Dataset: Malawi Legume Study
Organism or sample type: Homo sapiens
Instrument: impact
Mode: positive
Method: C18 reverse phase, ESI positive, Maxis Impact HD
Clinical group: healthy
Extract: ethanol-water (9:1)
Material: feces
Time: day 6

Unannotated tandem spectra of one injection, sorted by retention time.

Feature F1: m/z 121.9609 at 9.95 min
strong (>30%): 95.0431

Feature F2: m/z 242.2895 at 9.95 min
strong (>30%): 107.9676
medium (5-30%): 90.9758 106.9491 158.9664 91.9608 99.1168 160.1116 85.0940 135.9924

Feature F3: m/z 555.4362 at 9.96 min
strong (>30%): 555.4345 552.6332 327.2292
medium (5-30%): 553.8379 553.3500 551.6292 226.9695 216.9253 279.2901 278.2891 87.9762 328.2256 362.9206 553.6523 165.0920 295.8906 206.1392 534.5173

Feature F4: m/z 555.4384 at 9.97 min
strong (>30%): 555.4415 327.2276
medium (5-30%): 273.1808 552.6367 216.9268 328.2326 553.8477 553.6365 553.3439 90.9746 274.1867 530.3406 218.9194 534.5152 553.5055
weak (<5%): 485.0387 320.9735 417.2559

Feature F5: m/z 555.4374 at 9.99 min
strong (>30%): 555.4360 327.2243
medium (5-30%): 552.6414 273.1787 553.3474 328.2341
weak (<5%): 299.1915 553.8508 274.1833 352.8985 216.9187 157.1181 226.9493 306.8985 328.1942 553.2726 551.6154 553.7701

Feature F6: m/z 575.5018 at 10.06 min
strong (>30%): 575.5022
medium (5-30%): 573.4698 573.3470 90.9775 371.8564 262.8918 333.2889 336.9215 97.0995 175.1339 123.0447 190.9092 292.0724 319.2637 149.1281 185.0509 354.9774 445.0338

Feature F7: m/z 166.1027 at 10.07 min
strong (>30%): 124.0864
medium (5-30%): 125.0809 148.0887 83.0606 83.0413 126.1051
weak (<5%): 151.0094 126.0753 123.0802 149.0724

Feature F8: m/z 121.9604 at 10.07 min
strong (>30%): 108.0692 103.9558

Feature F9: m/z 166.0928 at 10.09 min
strong (>30%): 124.0871
medium (5-30%): 125.0884 125.0695 148.0890 97.0837 84.0388 123.0867 126.0128 120.0820
weak (<5%): 148.0663 109.0630 126.0782 125.0491

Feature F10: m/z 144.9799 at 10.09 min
strong (>30%): 121.9658
medium (5-30%): 144.9812 131.9611

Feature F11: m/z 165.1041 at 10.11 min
strong (>30%): 124.0860
medium (5-30%): 125.0792 88.9584 149.0759 123.0708 148.0881

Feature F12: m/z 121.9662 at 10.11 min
strong (>30%): 121.9659
medium (5-30%): 80.9401 82.0634
weak (<5%): 96.0777

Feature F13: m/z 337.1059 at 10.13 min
strong (>30%): 337.1067
medium (5-30%): 335.2211 335.1748
weak (<5%): 152.0072 188.1144 203.0672 317.2811 335.1407 237.1103 214.0990 132.9830 170.0331 180.0883 235.1215 293.0952 175.1295 202.0086 319.2403

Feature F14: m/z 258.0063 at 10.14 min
strong (>30%): 90.9762
medium (5-30%): 105.0042 104.0103 190.0237 107.0564 132.9889 202.0812 214.1279 147.9976
weak (<5%): 123.0202 240.2701

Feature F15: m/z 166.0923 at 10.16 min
strong (>30%): 124.0862
medium (5-30%): 125.0830 120.0882 107.0603 125.1036 124.0613 97.0674 149.0663

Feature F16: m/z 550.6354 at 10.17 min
strong (>30%): 550.6273
medium (5-30%): 298.3477
weak (<5%): 158.9618 296.3343 508.3506 282.2898 479.2963 279.1034 300.3589 170.9989 124.0853 200.9606 327.2009 483.0050 208.9357 299.3451 382.0443 388.9114

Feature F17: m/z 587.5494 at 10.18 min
strong (>30%): 587.5510
medium (5-30%): 585.4933 226.9545 494.9024 216.9314 584.3961 306.2804 307.2770 238.9383 283.2610 90.9762 580.5729 221.0786 585.3398 223.0960 422.1778 109.0646 165.1302

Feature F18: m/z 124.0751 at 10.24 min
strong (>30%): 83.0608

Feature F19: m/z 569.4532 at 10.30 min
strong (>30%): 226.9488 362.9237
medium (5-30%): 327.2242 158.9636 200.9491 226.9245 294.9527 431.9120 567.3567 430.9119 301.2099 301.0241 227.0086 156.9807 287.1910 459.9542 123.0439 185.8866

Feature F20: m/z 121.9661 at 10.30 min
strong (>30%): 121.9658 122.0954
medium (5-30%): 121.0732 122.0728

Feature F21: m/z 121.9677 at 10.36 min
strong (>30%): 121.9663
medium (5-30%): 83.0588

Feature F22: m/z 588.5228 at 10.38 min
strong (>30%): 216.9219 226.9626 478.4169 301.1248 496.9755 96.0892 109.0661 161.1705 263.9557 494.8881 236.7859 553.3059 586.4197 184.8880 247.2473 268.9400 284.9531 322.2277

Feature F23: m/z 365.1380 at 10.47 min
strong (>30%): 90.9758 365.1351 158.9626 226.9507
medium (5-30%): 158.9379 321.0786 298.9876 363.1790 363.2102 162.0171 160.9663 226.8953 363.1527 87.9748 230.9829 296.1870 159.9713 301.1001

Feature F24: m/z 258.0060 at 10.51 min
strong (>30%): 90.9765
medium (5-30%): 190.0240 87.9775 256.2746 104.0085 189.9951 208.9118 190.9068 191.9070 147.0157 212.9708 213.0175 216.1256 212.0399
weak (<5%): 208.9777 240.2726 241.1463 190.9869

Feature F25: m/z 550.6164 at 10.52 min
strong (>30%): 298.3511 299.3517
medium (5-30%): 158.9637 296.3317 226.9433 415.2213 433.4680 90.9751 112.0840 241.0100 143.0681 496.9367 545.1071 468.9933 480.9412 222.1109 413.2436 194.8409
